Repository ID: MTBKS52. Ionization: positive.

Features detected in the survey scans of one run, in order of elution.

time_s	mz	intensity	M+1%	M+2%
1038	508.471	3.6e1	-	-
1038	556.569	3.2e1	-	-
1038	533.481	3.0e1	-	-
1038	545.465	2.9e1	-	-
1038	587.525	2.8e1	-	-
1038	341.260	1.9e1	-	-
1038	462.404	9.1e0	-	-
1039	645.591	5.4e1	-	-
1039	339.340	3.5e1	-	-
1039	695.702	2.9e1	-	-
1039	647.610	4.8e1	-	-
1039	575.521	3.8e1	-	-
1039	749.532	3.7e1	-	-
1039	357.254	3.6e1	-	-
1039	767.517	3.4e1	-	-
1039	544.478	2.9e1	-	-
1039	570.460	2.7e1	-	-
1039	689.669	2.5e1	-	-
1039	1357.931	1.8e1	-	-
1040	680.684	4.3e1	-	-
1040	659.629	3.6e1	-	-
1040	413.264	3.0e1	-	-
1040	569.590	2.1e1	-	-
1040	261.132	1.9e1	-	-
1040	529.441	1.4e1	-	-
1040	567.550	5.1e1	-	-
1040	692.670	4.7e1	-	-
1040	523.496	3.1e1	-	-
1041	706.692	4.7e1	-	-
1041	702.667	4.6e1	-	-
1041	561.500	4.1e1	-	-
1041	313.237	2.7e1	-	-
1041	385.293	3.1e1	-	-
1041	761.569	1.8e1	-	-
1042	589.533	5.5e1	-	-
1042	560.512	4.6e1	-	-
1042	673.628	3.5e1	-	-
1042	603.554	4.8e1	-	-
1042	600.532	4.3e1	-	-
1042	657.575	3.9e1	-	-
1042	498.504	2.2e1	-	-
1042	723.491	1.6e1	-	-
1043	670.616	4.2e1	-	-
1043	527.532	2.1e1	-	-
1043	742.694	1.9e1	-	-
1043	686.642	5.2e1	-	-
1043	575.510	4.5e1	-	-
1043	643.581	4.1e1	-	-
1043	732.685	3.7e1	-	-
1043	429.312	3.0e1	-	-
1043	756.703	2.5e1	-	-
1043	441.300	2.5e1	-	-
1044	540.532	4.9e1	-	-
1044	553.548	4.6e1	-	-
1044	601.521	4.3e1	-	-
1044	693.685	4.0e1	-	-
1044	655.573	3.0e1	-	-
1044	265.964	2.6e1	-	-
1044	574.520	5.1e1	-	-
1044	681.648	3.8e1	-	-
1045	692.664	5.1e1	-	-
1045	589.540	4.4e1	-	-
1045	698.640	3.7e1	-	-
1045	357.266	3.7e1	-	-
1045	102.091	2.5e1	-	-
1045	754.668	2.5e1	-	-
1045	542.553	2.1e1	-	-
1045	614.536	5.3e1	-	-
1045	613.523	3.3e1	-	-
1046	548.500	5.6e1	-	-
1046	535.485	4.6e1	-	-
1046	677.665	3.5e1	-	-
1046	521.466	3.4e1	-	-
1046	559.482	3.2e1	-	-
1046	532.484	2.6e1	-	-
1046	112.084	2.5e1	-	-
1046	135.003	1.0e1	-	-
1046	567.554	4.7e1	-	-
1046	401.282	4.1e1	-	-
1046	399.312	2.5e1	-	-
1046	685.199	2.3e1	-	-
1046	514.523	2.3e1	-	-
1046	790.608	2.3e1	-	-
1046	619.432	1.8e1	-	-
1047	694.696	3.4e1	-	-
1047	698.208	2.8e1	-	-
1047	684.206	2.6e1	-	-
1047	710.652	2.4e1	-	-
1047	494.462	2.4e1	-	-
1047	473.350	2.2e1	-	-
1047	738.712	1.9e1	-	-
1047	394.342	1.6e1	-	-
1047	633.602	4.9e1	-	-
1047	563.519	4.6e1	-	-
1047	551.525	4.4e1	-	-
1047	480.449	2.2e1	-	-
1047	501.409	1.8e1	-	-
1047	817.644	1.7e1	-	-
1047	677.443	1.7e1	-	-
1047	449.368	1.2e1	-	-
